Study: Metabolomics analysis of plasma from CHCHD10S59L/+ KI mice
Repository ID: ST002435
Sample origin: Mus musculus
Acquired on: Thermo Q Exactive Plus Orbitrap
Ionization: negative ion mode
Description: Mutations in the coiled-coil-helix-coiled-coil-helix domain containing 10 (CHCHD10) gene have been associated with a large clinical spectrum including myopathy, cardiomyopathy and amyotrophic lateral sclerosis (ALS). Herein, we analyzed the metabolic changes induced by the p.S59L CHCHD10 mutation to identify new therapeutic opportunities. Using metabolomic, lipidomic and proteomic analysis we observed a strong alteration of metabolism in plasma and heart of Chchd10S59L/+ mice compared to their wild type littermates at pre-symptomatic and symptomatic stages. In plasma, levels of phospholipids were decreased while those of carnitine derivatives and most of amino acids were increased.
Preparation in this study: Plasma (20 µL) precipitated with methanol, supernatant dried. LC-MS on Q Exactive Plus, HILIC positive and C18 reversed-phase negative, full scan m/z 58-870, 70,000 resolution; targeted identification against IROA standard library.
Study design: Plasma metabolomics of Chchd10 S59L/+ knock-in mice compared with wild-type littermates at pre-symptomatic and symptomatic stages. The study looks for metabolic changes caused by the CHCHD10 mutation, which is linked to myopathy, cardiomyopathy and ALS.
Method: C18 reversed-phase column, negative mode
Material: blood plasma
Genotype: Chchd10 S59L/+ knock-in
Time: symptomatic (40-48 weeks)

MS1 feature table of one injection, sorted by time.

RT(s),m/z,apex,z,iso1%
646,197.118,7.7e5,-,-
646,453.248,2.0e5,-,-
646,295.070,1.9e5,-,-
646,299.082,7.4e5,1,20
646,367.069,4.4e5,1,19
646,337.037,3.0e5,-,-
646,441.074,2.7e5,-,-
646,475.230,2.4e5,1,30
646,373.086,7.8e5,1,17
646,393.229,4.7e5,1,25
646,308.224,2.6e5,-,-
647,310.203,6.4e5,1,20
647,326.234,3.9e5,1,23
647,118.926,2.9e5,-,-
647,610.301,2.2e5,-,-
647,292.087,2.2e5,-,-
647,311.177,4.7e5,1,26
647,271.156,3.7e5,-,-
647,435.057,2.4e5,1,24
647,301.156,1.8e5,-,-
648,245.140,2.9e5,-,-
648,221.082,3.0e5,-,-
648,362.173,1.9e5,-,-
648,389.198,1.9e5,-,-
649,343.026,2.0e5,-,-
649,389.032,8.5e5,1,23
649,343.159,5.9e5,1,23
649,309.132,2.2e5,-,-
649,457.019,1.9e5,-,-
649,403.282,1.8e5,-,-
650,371.256,8.8e5,1,21
650,287.151,7.7e5,-,-
650,377.071,4.3e5,1,23
650,188.951,3.7e5,-,-
650,190.948,2.4e5,-,-
650,183.102,2.3e5,-,-
650,313.166,4.9e5,1,23
651,146.960,5.2e5,-,-
651,214.087,4.5e5,1,20
651,256.939,2.4e5,-,-
651,385.224,2.2e5,-,-
651,117.918,6.7e5,-,-
651,256.192,5.6e5,1,12
651,361.203,3.1e5,-,-
651,417.214,2.6e5,1,25
651,494.217,2.3e5,1,27
652,285.182,3.2e5,-,-
652,267.122,2.8e5,-,-
652,118.926,3.4e5,-,-
653,180.102,5.7e5,1,15
654,259.155,2.0e5,-,-
654,79.956,1.8e5,-,-
654,395.256,1.7e5,-,-
655,201.149,9.0e5,1,9
655,303.182,1.9e5,-,-
655,193.087,4.7e5,1,14
655,255.124,3.3e5,-,-
655,373.227,2.0e5,-,-
655,249.111,5.7e5,1,15
655,370.224,3.7e5,-,-
655,79.956,2.3e5,-,-
655,317.099,2.1e5,-,-
655,469.202,4.4e5,-,-
655,183.138,3.5e5,1,15
655,243.124,2.0e5,-,-
656,349.003,5.7e5,-,-
656,145.050,6.2e5,-,-
656,241.108,5.0e5,1,13
656,313.120,5.0e5,-,-
656,447.098,3.2e5,-,-
656,118.926,3.1e5,-,-
656,540.366,3.1e5,1,46
656,359.151,2.1e5,-,-
656,229.017,2.0e5,-,-
656,372.063,1.8e5,-,-
656,213.113,6.3e5,1,13
656,319.153,3.4e5,-,-
656,312.126,2.3e5,1,23
656,395.075,2.1e5,-,-
656,343.061,6.1e5,1,20
656,539.281,3.9e5,-,-
656,267.144,3.6e5,-,-
656,373.093,2.6e5,-,-
657,498.356,2.9e5,1,40
657,177.973,2.1e5,-,-
657,379.110,7.2e5,1,14
657,342.102,6.8e5,1,18
657,228.160,5.5e5,1,19
657,243.135,5.0e5,1,14
657,177.091,4.5e5,-,-
657,509.260,4.1e5,1,28
657,333.105,4.0e5,-,-
657,195.102,3.4e5,-,-
657,225.149,3.1e5,-,-
657,514.126,2.0e5,-,-
657,576.289,1.8e5,-,-
657,467.147,4.3e5,1,24
657,226.145,4.1e5,-,-
657,466.189,3.8e5,-,-
657,440.122,3.6e5,1,22
657,326.129,3.4e5,-,-
657,79.956,3.1e5,-,-
657,441.298,2.0e5,1,27
658,264.158,7.3e5,-,-
658,372.135,6.5e5,1,16
658,300.135,4.0e5,1,18
658,508.301,3.4e5,1,27
658,507.342,2.9e5,1,48
658,278.153,2.4e5,-,-
658,449.277,2.0e5,-,-
658,575.330,1.9e5,-,-
658,534.177,1.8e5,-,-
658,446.139,5.3e5,1,22
658,79.956,3.5e5,-,-
658,309.133,2.5e5,-,-
658,371.104,2.1e5,-,-
658,508.110,2.0e5,-,-
658,340.941,1.8e5,-,-
659,287.151,8.5e5,1,18
659,207.102,1.8e5,-,-
659,118.926,3.0e5,-,-
659,250.076,2.9e5,-,-
660,336.998,7.8e5,-,-
660,333.136,6.4e5,-,-
660,330.981,5.8e5,-,-
660,146.960,5.0e5,-,-
660,425.035,3.0e5,-,-
660,398.969,2.8e5,-,-
660,258.982,2.6e5,-,-
660,404.986,4.0e5,-,-
660,472.973,2.0e5,-,-
661,257.176,6.9e5,1,18
661,191.107,3.9e5,-,-
662,253.145,1.1e6,1,16
662,209.154,4.8e5,1,20
662,634.301,2.3e5,1,40
662,385.271,1.9e5,-,-
662,146.960,5.0e5,-,-
662,294.102,2.0e5,-,-
662,323.148,6.3e5,1,14
662,272.187,5.1e5,-,-
662,321.132,2.2e5,-,-
662,437.217,1.9e5,-,-
662,400.246,1.9e5,-,-
662,153.018,1.8e5,-,-
662,304.213,4.3e5,-,-
663,345.229,4.8e5,1,23
663,262.145,3.9e5,-,-
663,290.198,2.0e5,-,-
663,236.096,1.8e5,-,-
663,395.256,6.9e5,1,27
663,251.127,4.5e5,1,14
663,392.206,4.1e5,-,-
663,182.118,1.8e5,-,-
664,628.348,4.6e5,-,-
664,323.187,2.5e5,-,-
664,209.118,2.3e5,-,-
665,261.026,2.3e5,-,-
665,210.150,3.1e5,1,20
665,278.107,1.7e5,-,-
665,367.224,9.3e5,1,24
665,399.203,8.6e5,1,26
665,431.229,6.5e5,1,18
665,612.316,5.4e5,1,35
665,299.187,2.3e5,-,-
665,254.176,1.7e5,-,-
666,146.938,3.5e5,-,-
666,592.290,2.3e5,1,33
667,255.160,2.7e5,1,21
667,370.233,1.7e5,-,-
667,309.171,2.8e5,1,20
667,343.213,2.1e5,-,-
668,409.271,9.7e5,1,23
668,369.229,8.3e5,-,-
668,225.113,4.5e5,1,13
668,353.034,1.8e5,-,-
668,636.316,1.8e5,-,-
668,427.282,2.6e5,-,-
668,367.261,2.3e5,-,-
668,495.218,2.0e5,-,-
668,173.118,8.4e5,-,-
668,191.107,4.1e5,-,-
668,327.182,3.4e5,1,23
668,285.171,2.6e5,-,-
669,313.097,2.5e5,-,-
669,381.085,2.0e5,-,-
669,319.114,7.7e5,1,19
669,387.102,3.7e5,1,16
669,171.102,2.1e5,-,-
669,484.220,2.1e5,-,-
670,214.145,6.3e5,1,13
670,211.134,2.8e5,-,-
670,323.148,6.7e5,-,-
670,533.313,2.2e5,1,36
670,357.204,2.0e5,1,25
670,465.209,3.1e5,-,-
670,395.206,3.1e5,1,18
670,554.382,2.9e5,-,-
670,287.187,2.7e5,-,-
670,397.221,1.0e6,1,23
670,512.371,2.7e5,1,34
670,327.229,2.1e5,1,22
670,309.208,1.9e5,-,-
671,608.302,2.7e5,1,57
671,280.062,6.9e5,1,25
671,270.208,2.3e5,-,-
672,118.926,3.5e5,-,-
672,239.129,1.8e5,-,-
672,258.171,2.5e5,-,-
673,255.122,4.1e5,1,14
673,253.145,4.2e5,1,18
673,342.229,2.7e5,1,24
673,483.218,6.5e5,-,-
673,199.043,5.0e5,1,13
673,387.243,3.3e5,1,30
673,351.266,1.9e5,-,-
674,257.176,2.7e5,1,20
674,329.176,2.3e5,1,26
674,287.151,1.8e5,-,-
674,146.960,5.7e5,-,-
674,367.213,2.5e5,-,-
675,372.240,7.6e5,1,25
675,275.006,3.0e5,-,-
675,131.943,8.0e5,-,-
675,410.222,4.4e5,1,24
675,241.145,2.2e5,-,-
675,213.149,7.2e5,1,13
675,353.198,6.6e5,1,22
675,259.192,4.9e5,1,15
675,333.169,3.3e5,1,22
675,393.240,6.0e5,1,23
675,183.102,2.0e5,-,-
676,399.203,6.4e5,1,22
676,185.118,4.6e5,1,15
676,354.229,6.9e5,1,22
676,211.134,5.7e5,1,19
676,145.050,5.3e5,-,-
676,118.926,3.1e5,-,-
676,488.239,3.7e5,-,-
676,341.187,1.8e5,-,-
677,271.192,2.0e5,-,-
677,331.192,2.8e5,-,-
677,352.213,1.9e5,-,-
677,283.153,7.9e5,1,13
677,289.203,3.9e5,1,19
677,237.150,3.2e5,-,-
678,117.918,7.7e5,-,-
678,212.108,3.4e5,-,-
678,199.133,3.1e5,-,-
678,351.141,2.7e5,1,21
678,256.192,9.5e5,1,20
678,227.129,8.0e5,-,-
678,114.933,5.9e5,-,-
678,662.293,4.0e5,1,37
678,363.218,1.7e5,-,-
678,376.271,2.0e5,1,33
678,394.891,1.8e5,-,-
678,270.172,1.8e5,-,-
678,324.180,1.8e5,-,-
679,307.117,9.8e5,1,17
679,388.271,4.3e5,1,27
679,545.280,2.5e5,-,-
679,339.193,2.2e5,-,-
679,409.271,5.0e5,1,26
679,375.104,2.4e5,-,-
680,359.264,2.4e5,-,-
680,228.160,4.2e5,1,18
681,374.255,8.0e5,1,22
681,190.928,4.5e5,-,-
681,473.139,3.0e5,-,-
681,399.134,2.1e5,-,-
681,307.203,2.1e5,1,22
681,405.151,7.9e5,1,24
681,283.192,2.0e5,-,-
681,467.122,1.9e5,-,-
682,242.140,4.4e5,-,-
682,497.139,8.3e5,1,25
682,376.099,2.0e5,-,-
682,423.134,7.2e5,1,25
682,587.360,5.7e5,1,44
682,393.102,5.2e5,1,32
682,609.342,4.5e5,1,36
682,351.218,4.5e5,1,24
682,565.127,3.2e5,1,31
682,559.110,2.3e5,1,32
682,677.330,1.9e5,1,47
683,309.171,6.9e5,1,22
683,351.135,4.7e5,1,21
683,491.122,4.5e5,1,26
683,329.152,3.5e5,-,-
683,316.156,3.4e5,1,32
683,341.197,2.9e5,1,27
683,259.192,8.4e5,1,20
683,399.203,7.2e5,1,22
684,359.208,1.9e5,-,-
684,179.107,1.8e5,-,-
685,323.223,5.2e5,1,20
685,118.926,3.5e5,-,-
685,344.245,6.4e5,1,22
685,239.165,3.1e5,1,18
685,329.245,1.8e5,-,-
685,411.287,8.3e5,1,23
686,664.309,7.7e5,1,40
686,117.918,7.3e5,-,-
686,255.160,5.4e5,-,-
686,340.213,2.4e5,-,-
686,287.223,2.0e5,-,-
686,100.932,3.4e5,-,-
686,292.154,2.3e5,-,-
687,346.216,1.7e5,1,33
687,211.134,6.2e5,1,13
687,732.297,2.6e5,-,-
687,299.187,1.0e6,1,17
687,662.294,7.8e5,1,32
687,230.986,2.5e5,-,-
687,331.214,2.2e5,1,25
688,730.281,2.8e5,1,38
688,117.918,8.6e5,-,-
688,342.229,2.7e5,1,21
689,267.161,5.4e5,-,-
689,401.117,4.2e5,1,18
689,225.149,1.9e5,1,21
690,333.129,1.0e6,1,19
690,118.926,3.2e5,-,-
690,327.113,3.2e5,1,17
690,395.100,2.1e5,-,-
690,469.105,2.1e5,-,-
690,626.332,1.8e5,-,-
690,411.287,7.4e5,-,-
690,347.185,4.2e5,1,21
690,145.050,4.7e5,-,-
690,284.224,2.6e5,1,16
691,329.197,1.0e6,1,19
691,270.172,3.6e5,1,16
691,353.234,7.6e5,1,21
692,395.292,1.8e5,-,-
692,255.160,1.0e6,1,15
693,277.142,2.8e5,-,-
693,295.155,2.2e5,-,-
693,405.265,7.3e5,1,27
693,473.253,2.7e5,-,-
693,242.082,1.8e5,-,-
693,240.161,1.7e5,-,-
693,118.926,3.1e5,-,-
694,117.918,8.5e5,-,-
694,353.197,2.4e5,-,-
694,212.129,2.1e5,-,-
695,372.240,7.2e5,1,24
695,543.256,4.3e5,1,27
695,228.160,3.2e5,-,-
695,552.295,2.4e5,1,32
695,263.166,2.2e5,-,-
695,326.234,5.9e5,-,-
695,476.272,3.8e5,-,-
695,416.375,3.7e5,1,22
695,349.203,4.1e5,1,27
695,333.208,3.0e5,1,29
695,408.284,2.5e5,-,-
695,431.229,1.8e5,-,-
695,259.192,1.8e5,-,-
695,227.165,9.4e5,1,15
695,187.133,8.6e5,-,-
696,169.123,2.2e5,-,-
696,352.250,2.1e5,-,-
696,157.086,4.9e5,-,-
696,341.234,2.7e5,1,18
696,303.218,2.5e5,-,-
696,255.122,2.0e5,-,-
697,201.149,4.1e5,-,-
697,338.196,3.7e5,-,-
697,118.926,2.8e5,-,-
697,354.229,9.2e5,1,20
697,229.181,8.4e5,1,20
697,449.255,2.0e5,1,32
697,387.240,3.0e5,1,33
698,213.149,1.1e6,1,15
698,407.281,1.0e6,-,-
698,132.922,7.3e5,-,-
698,290.140,3.3e5,1,18
698,281.137,2.4e5,-,-
698,655.149,1.8e5,1,35
698,611.243,1.8e5,1,39
698,620.321,2.1e5,1,36
698,741.095,1.8e5,1,52
698,283.156,1.7e5,-,-
698,351.179,5.2e5,1,17
699,473.253,5.7e5,1,30
699,511.249,4.1e5,1,44
699,395.206,2.2e5,-,-
699,327.218,1.2e6,1,20
699,395.292,2.0e5,-,-
699,208.098,1.8e5,-,-
699,198.113,1.8e5,-,-
700,311.223,6.8e5,1,26
700,237.150,2.4e5,-,-
700,541.316,2.0e5,-,-
701,473.328,8.4e5,1,29
701,307.192,5.5e5,1,24
701,381.192,2.0e5,-,-
701,197.118,3.1e5,-,-
